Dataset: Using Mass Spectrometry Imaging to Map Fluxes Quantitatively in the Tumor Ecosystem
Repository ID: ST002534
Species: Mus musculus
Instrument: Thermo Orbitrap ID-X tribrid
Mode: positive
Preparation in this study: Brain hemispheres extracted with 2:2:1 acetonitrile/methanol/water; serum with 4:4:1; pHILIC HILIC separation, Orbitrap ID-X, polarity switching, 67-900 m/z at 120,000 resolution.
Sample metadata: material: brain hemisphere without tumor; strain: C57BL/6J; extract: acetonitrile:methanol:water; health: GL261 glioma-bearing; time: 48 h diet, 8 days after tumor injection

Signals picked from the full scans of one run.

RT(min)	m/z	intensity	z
13.67	178.871	2.9e4	1
13.67	370.754	2.8e4	-
13.67	232.842	2.2e4	-
13.67	414.744	9.7e3	-
13.67	452.700	7.4e3	-
13.67	234.840	6.2e3	-
13.67	498.726	5.3e3	-
13.67	277.095	5.0e3	-
13.67	243.981	4.0e3	-
13.67	550.689	3.8e3	-
13.67	116.143	3.4e3	-
13.67	376.788	3.3e3	-
13.67	111.055	3.2e3	-
13.67	578.699	3.2e3	-
13.67	566.663	3.1e3	-
13.67	400.768	3.1e3	-
13.67	318.784	3.1e3	-
13.67	476.744	2.8e3	-
13.67	760.639	2.6e3	-
13.67	698.639	2.6e3	-
13.67	552.656	2.5e3	-
13.67	232.040	2.5e3	-
13.67	452.731	2.4e3	-
13.67	638.701	2.3e3	-
13.67	156.077	1.8e3	-
13.70	290.839	7.1e4	-
13.70	328.795	4.3e4	-
13.70	316.786	2.3e4	-
13.70	366.751	1.9e4	-
13.70	252.879	1.4e4	-
13.70	292.837	1.4e4	-
13.70	254.881	1.3e4	-
13.70	466.707	1.1e4	-
13.70	372.752	1.0e4	-
13.70	121.965	9.6e3	-
13.70	368.749	7.4e3	-
13.70	314.782	7.0e3	-
13.70	178.975	6.3e3	-
13.70	514.700	6.2e3	-
13.70	105.045	4.6e3	-
13.70	614.656	4.3e3	-
13.70	468.705	3.9e3	-
13.70	416.742	3.8e3	-
13.70	516.698	3.8e3	-
13.70	214.924	3.7e3	-
13.70	277.972	3.3e3	-
13.70	676.657	3.2e3	-
13.70	628.664	3.1e3	-
13.70	454.698	3.0e3	-
13.70	160.181	2.3e3	-
13.70	374.750	1.8e3	-
13.70	202.177	1.7e3	-
13.73	330.793	1.3e4	-
13.73	121.086	9.0e3	-
13.73	202.228	6.8e3	-
13.73	83.060	6.1e3	-
13.73	576.701	4.3e3	-
13.73	113.107	3.9e3	-
13.73	350.818	3.9e3	-
13.73	408.741	3.3e3	-
13.73	147.113	3.0e3	-
13.73	666.620	2.9e3	-
13.73	273.922	2.7e3	-
13.73	430.845	2.5e3	-
13.73	388.774	2.4e3	-
13.73	430.749	2.4e3	-
13.73	580.670	2.4e3	-
13.73	332.790	1.6e3	-
13.76	92.037	7.3e4	-
13.76	350.777	2.0e4	-
13.76	542.715	8.6e3	-
13.76	103.956	8.2e3	-
13.76	406.743	8.1e3	-
13.76	315.933	8.0e3	-
13.76	312.862	6.7e3	-
13.76	352.775	6.1e3	-
13.76	450.733	6.0e3	-
13.76	428.751	6.0e3	-
13.76	422.717	5.7e3	-
13.76	188.070	5.0e3	-
13.76	123.100	4.7e3	-
13.76	234.872	4.4e3	-
13.76	84.044	4.3e3	-
13.76	544.713	3.6e3	-
13.76	612.690	3.5e3	-
13.76	388.762	3.3e3	-
13.76	424.715	2.5e3	-
13.76	488.689	2.4e3	-
13.76	588.645	2.1e3	-
13.76	414.862	1.9e3	-
13.80	158.961	6.8e4	-
13.80	312.821	2.9e4	-
13.80	504.759	1.2e4	-
13.80	131.118	8.2e3	-
13.80	100.076	7.6e3	-
13.80	88.076	7.6e3	-
13.80	314.819	7.0e3	-
13.80	158.154	6.9e3	-
13.80	86.060	6.1e3	-
13.80	102.055	4.8e3	-
13.80	564.696	4.1e3	-
13.80	468.801	3.5e3	-
13.80	350.806	3.3e3	-
13.80	680.723	2.9e3	-
13.80	506.757	2.8e3	-
13.80	297.922	2.7e3	-
13.80	74.060	2.6e3	-
13.83	74.096	6.9e4	-
13.83	466.803	1.4e4	-
13.83	526.741	8.8e3	-
13.83	141.051	7.9e3	-
13.83	157.028	3.7e3	-
13.83	604.811	3.6e3	-
13.83	470.803	3.4e3	-
13.83	116.002	3.2e3	-
13.83	452.805	3.0e3	-
13.83	508.759	2.2e3	-
13.86	214.927	4.2e4	-
13.86	212.092	3.4e4	-
13.86	428.847	2.4e4	-
13.86	296.847	1.9e4	-
13.86	130.159	1.2e4	1
13.86	488.785	9.9e3	-
13.86	114.091	8.2e3	-
13.86	72.081	7.5e3	-
13.86	80.049	6.8e3	-
13.86	163.133	6.3e3	-
13.86	159.061	6.2e3	-
13.86	274.894	4.5e3	-
13.86	164.067	4.5e3	-
13.86	318.829	4.4e3	-
13.86	159.113	3.2e3	-
13.86	450.819	2.8e3	-
13.90	173.477	5.5e4	-
13.90	412.873	3.3e4	-
13.90	145.134	2.5e4	-
13.90	450.829	2.0e4	-
13.90	434.855	1.7e4	-
13.90	258.891	1.6e4	-
13.90	144.927	1.6e4	-
13.90	626.793	1.5e4	-
13.90	390.891	1.3e4	-
13.90	510.767	1.0e4	-
13.90	472.811	1.0e4	-
13.90	414.849	9.3e3	-
13.90	296.876	8.7e3	-
13.90	436.831	8.4e3	-
13.90	172.116	8.1e3	-
13.90	312.850	8.0e3	-
13.90	118.065	7.3e3	-
13.90	83.060	7.3e3	-
13.90	432.847	7.2e3	-
13.90	125.071	7.1e3	-
13.90	292.904	7.0e3	-
13.90	216.925	6.9e3	-
13.90	277.972	6.8e3	-
13.90	116.071	6.8e3	-
13.90	123.963	6.6e3	-
13.90	566.855	6.5e3	-
13.90	95.060	6.5e3	-
13.90	494.793	6.3e3	-
13.90	128.071	6.2e3	-
13.90	116.143	6.2e3	-
13.90	664.748	6.1e3	-
13.90	161.050	6.0e3	-
13.90	126.066	5.8e3	-
13.90	199.180	5.8e3	-
13.90	111.055	5.7e3	-
13.90	365.207	5.7e3	-
13.90	123.100	5.5e3	-
13.90	259.975	5.4e3	-
13.90	86.096	5.4e3	-
13.90	214.144	5.4e3	-
13.90	334.831	5.3e3	-
13.90	113.071	5.3e3	-
13.90	170.117	5.3e3	-
13.90	137.046	5.0e3	-
13.90	96.044	5.0e3	-
13.90	115.087	5.0e3	-
13.90	648.775	4.9e3	-
13.90	144.065	4.9e3	-
13.90	632.801	4.8e3	-
13.90	492.785	4.8e3	-
13.90	134.081	4.3e3	-
13.90	84.044	4.2e3	-
13.90	125.107	4.0e3	-
13.90	173.081	3.9e3	-
13.90	107.070	3.8e3	-
13.90	70.065	3.6e3	-
13.90	100.039	3.5e3	-
13.90	111.080	3.5e3	-
13.90	91.054	3.5e3	-
13.93	158.959	1.3e4	-
13.93	588.837	1.1e4	-
13.93	280.873	8.9e3	-
13.93	610.819	7.2e3	-
13.93	352.926	7.1e3	-
13.93	179.061	7.0e3	-
13.93	123.080	4.2e3	-
13.93	220.931	2.1e3	-
